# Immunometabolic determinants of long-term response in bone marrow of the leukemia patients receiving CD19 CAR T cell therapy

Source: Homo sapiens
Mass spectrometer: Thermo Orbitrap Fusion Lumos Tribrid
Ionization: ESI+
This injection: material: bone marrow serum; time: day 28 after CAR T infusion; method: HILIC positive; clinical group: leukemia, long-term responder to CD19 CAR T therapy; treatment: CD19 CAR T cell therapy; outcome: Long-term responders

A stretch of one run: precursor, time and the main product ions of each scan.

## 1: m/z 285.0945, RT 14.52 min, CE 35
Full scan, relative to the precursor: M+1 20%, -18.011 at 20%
285.0937 / 100 | 253.0676 / 29 | 268.0916 / 23 | 257.0630 / 22 | 229.0319 / 15 |
236.9332 / 12 | 65.0177 / 12

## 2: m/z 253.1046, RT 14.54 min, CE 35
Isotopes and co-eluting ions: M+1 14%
253.1039 / 100 | 146.9663 / 77 | 145.9662 / 54 | 128.9557 / 46 | 188.9773 / 41 |
238.0808 / 37 | 206.9881 / 35 | 127.9555 / 32 | 85.9451 / 22 | 163.9768 / 21 |
86.9454 / 15 | 187.9769 / 15 | 205.9877 / 13 | 147.9959 / 11 | 127.0194 / 10

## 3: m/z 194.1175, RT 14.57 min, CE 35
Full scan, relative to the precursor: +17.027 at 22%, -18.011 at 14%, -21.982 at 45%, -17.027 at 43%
58.0649 / 100 | 151.0621 / 85 | 194.1177 / 70 | 134.0598 / 57 | 51.0067 / 35 |
166.0861 / 34 | 176.0712 / 30 | 192.1923 / 29

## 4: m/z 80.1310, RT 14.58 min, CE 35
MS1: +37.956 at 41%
62.0884 / 100 | 44.0462 / 35 | 60.0743 / 24 | 48.0270 / 14

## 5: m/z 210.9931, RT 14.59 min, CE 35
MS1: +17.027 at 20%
67.0540 / 100 | 43.0177 / 77 | 81.0696 / 77 | 95.0852 / 71 | 55.0540 / 70 |
41.0385 / 46 | 69.0697 / 45 | 93.0699 / 40 | 97.1311 / 38 | 50.9635 / 38

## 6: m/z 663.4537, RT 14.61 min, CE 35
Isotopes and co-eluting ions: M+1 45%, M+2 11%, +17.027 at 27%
495.2653 / 100 | 439.2028 / 79 | 383.1402 / 77 | 327.0779 / 60 | 607.3904 / 32 |
551.3282 / 28 | 663.4527 / 23 | 251.0465 / 6 | 147.1169 / 4 | 495.2225 / 3 |
307.1094 / 3 | 495.3080 / 2

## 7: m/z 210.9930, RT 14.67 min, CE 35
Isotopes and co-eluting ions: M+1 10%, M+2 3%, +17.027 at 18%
67.0540 / 100 | 55.0540 / 93 | 81.0695 / 92 | 95.0852 / 89 | 43.0177 / 38 |
41.0384 / 35 | 168.9258 / 32 | 65.9693 / 31 | 47.0645 / 30

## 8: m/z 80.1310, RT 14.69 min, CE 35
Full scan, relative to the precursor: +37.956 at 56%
62.0884 / 100 | 44.0462 / 22 | 60.0744 / 19 | 42.0417 / 12 | 55.0368 / 11 |
50.9893 / 10 | 65.9812 / 10 | 57.0317 / 10

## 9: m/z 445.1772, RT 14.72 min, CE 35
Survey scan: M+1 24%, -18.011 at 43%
219.0568 / 100 | 245.0724 / 75 | 201.0461 / 36 | 445.1773 / 15 | 291.0780 / 14 |
59.0603 / 9 | 273.0674 / 6 | 83.0853 / 4

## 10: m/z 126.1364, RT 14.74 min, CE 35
62.0886 / 100 | 69.0335 / 86 | 41.0385 / 56 | 111.0872 / 49 | 69.0447 / 49 |
70.0480 / 39 | 49.0588 / 37 | 105.0514 / 34 | 90.0538 / 30

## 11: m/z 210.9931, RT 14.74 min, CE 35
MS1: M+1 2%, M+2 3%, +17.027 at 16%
67.0539 / 100 | 81.0696 / 96 | 95.0853 / 72 | 168.0893 / 55 | 55.0540 / 54 |
48.9766 / 50

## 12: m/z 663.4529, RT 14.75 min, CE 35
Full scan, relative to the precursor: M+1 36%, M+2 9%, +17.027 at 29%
495.2647 / 100 | 383.1399 / 73 | 439.2025 / 69 | 327.0776 / 55 | 551.3273 / 35 |
607.3898 / 30 | 663.4515 / 20 | 251.0465 / 5 | 495.3076 / 3 | 495.2226 / 3 |
551.2823 / 3 | 147.1163 / 2

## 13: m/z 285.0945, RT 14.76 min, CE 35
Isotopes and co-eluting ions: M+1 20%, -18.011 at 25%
285.0938 / 100 | 253.0677 / 57 | 268.0913 / 54 | 257.0623 / 47 | 241.0676 / 21

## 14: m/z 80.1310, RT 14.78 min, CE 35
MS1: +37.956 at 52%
62.0884 / 100 | 60.0743 / 49 | 44.0462 / 37 | 67.0385 / 13

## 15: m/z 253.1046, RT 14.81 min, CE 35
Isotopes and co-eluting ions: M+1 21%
253.1040 / 100 | 146.9664 / 96 | 145.9660 / 48 | 188.9775 / 48 | 127.9556 / 45 |
206.9881 / 40 | 238.0808 / 34 | 128.9556 / 32 | 164.9767 / 29 | 187.9767 / 27 |
86.9455 / 22 | 85.9452 / 16 | 163.9767 / 13 | 90.9320 / 10 | 211.9932 / 10 |
206.8674 / 10 | 147.9738 / 10 | 230.0040 / 10 | 116.8655 / 9 | 55.0845 / 9 |
121.9470 / 9 | 110.1050 / 9

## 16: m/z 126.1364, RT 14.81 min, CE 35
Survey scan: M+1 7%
62.0884 / 100 | 69.0331 / 94 | 69.0445 / 54 | 41.0385 / 47 | 70.0478 / 41 |
61.0917 / 40 | 111.0869 / 37 | 81.0631 / 33 | 110.0791 / 33 | 100.0914 / 31 |
58.0730 / 29

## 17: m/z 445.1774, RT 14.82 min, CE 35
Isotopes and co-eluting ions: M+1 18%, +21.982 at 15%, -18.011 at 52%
219.0565 / 100 | 245.0720 / 81 | 201.0459 / 41 | 445.1765 / 14 | 291.0779 / 12 |
59.0601 / 8 | 273.0674 / 6 | 83.0853 / 3 | 59.0617 / 2 | 373.1552 / 2 |
262.2719 / 2

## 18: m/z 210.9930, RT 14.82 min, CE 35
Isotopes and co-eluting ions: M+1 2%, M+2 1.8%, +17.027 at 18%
81.0696 / 100 | 67.0541 / 81 | 95.0850 / 70 | 69.0696 / 61 | 55.0540 / 53 |
154.8470 / 47 | 43.0176 / 42 | 66.0456 / 40

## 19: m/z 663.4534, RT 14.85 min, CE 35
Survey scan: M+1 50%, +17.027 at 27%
495.2651 / 100 | 383.1401 / 76 | 439.2027 / 73 | 327.0776 / 61 | 607.3903 / 32 |
551.3278 / 31 | 663.4521 / 20 | 251.0465 / 5 | 383.1120 / 3 | 307.1094 / 3 |
147.1165 / 3 | 495.2222 / 2

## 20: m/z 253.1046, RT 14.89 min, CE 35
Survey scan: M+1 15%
253.1040 / 100 | 146.9664 / 88 | 145.9661 / 86 | 188.9776 / 63 | 128.9557 / 52 |
127.9557 / 49 | 238.0803 / 38 | 206.9885 / 37 | 164.9767 / 36 | 163.9766 / 32 |
205.9869 / 30 | 86.9453 / 28 | 85.9451 / 28 | 187.9764 / 23 | 230.0033 / 16 |
169.9825 / 15 | 211.9934 / 12 | 97.1010 / 11 | 148.8699 / 11 | 95.8999 / 10 |
78.9354 / 10

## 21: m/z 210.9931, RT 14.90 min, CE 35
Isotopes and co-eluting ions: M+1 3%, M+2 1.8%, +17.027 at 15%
95.0851 / 100 | 67.0539 / 87 | 55.0539 / 83 | 43.0176 / 61 | 81.0697 / 44 |
62.9973 / 32 | 135.1704 / 30 | 69.0699 / 28 | 59.9694 / 27

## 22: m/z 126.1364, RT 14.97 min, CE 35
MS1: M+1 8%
62.0884 / 100 | 69.0331 / 79 | 110.0789 / 65 | 41.0384 / 61 | 111.0869 / 61 |
69.0445 / 56 | 61.0917 / 33 | 97.1365 / 31 | 56.0493 / 30 | 94.0314 / 30 |
126.1356 / 29

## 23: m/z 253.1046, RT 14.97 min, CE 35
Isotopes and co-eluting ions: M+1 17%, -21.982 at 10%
253.1040 / 100 | 146.9664 / 71 | 145.9662 / 65 | 128.9558 / 53 | 206.9880 / 52 |
188.9774 / 50 | 86.9453 / 39 | 127.9555 / 37 | 238.0802 / 33 | 164.9769 / 30 |
205.9870 / 21 | 163.9765 / 17 | 187.9769 / 15 | 85.9451 / 14 | 230.0038 / 14 |
169.9822 / 14 | 57.0697 / 12 | 211.9922 / 11 | 206.1774 / 10 | 168.9820 / 10 |
51.0117 / 9

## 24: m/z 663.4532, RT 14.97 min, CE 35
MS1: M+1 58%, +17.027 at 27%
495.2651 / 100 | 383.1403 / 76 | 439.2028 / 75 | 327.0778 / 55 | 551.3275 / 29 |
607.3901 / 26 | 663.4528 / 20 | 251.0466 / 7 | 147.1165 / 4 | 307.1086 / 3 |
495.3076 / 2

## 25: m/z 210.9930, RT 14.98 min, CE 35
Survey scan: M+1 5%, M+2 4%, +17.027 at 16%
55.0540 / 100 | 81.0696 / 88 | 95.0851 / 82 | 43.0177 / 49 | 67.0539 / 46 |
79.0540 / 39 | 98.0154 / 37 | 69.0697 / 33

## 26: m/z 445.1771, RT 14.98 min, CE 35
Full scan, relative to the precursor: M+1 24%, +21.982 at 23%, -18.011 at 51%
219.0565 / 100 | 245.0722 / 81 | 201.0459 / 39 | 445.1769 / 17 | 291.0779 / 16 |
59.0602 / 6 | 273.0669 / 6 | 83.0853 / 4

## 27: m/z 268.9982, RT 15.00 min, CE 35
213.0364 / 100 | 241.0678 / 92 | 76.9214 / 29 | 256.7935 / 28 | 53.0457 / 25 |
183.1013 / 25 | 108.8537 / 25 | 119.8928 / 23
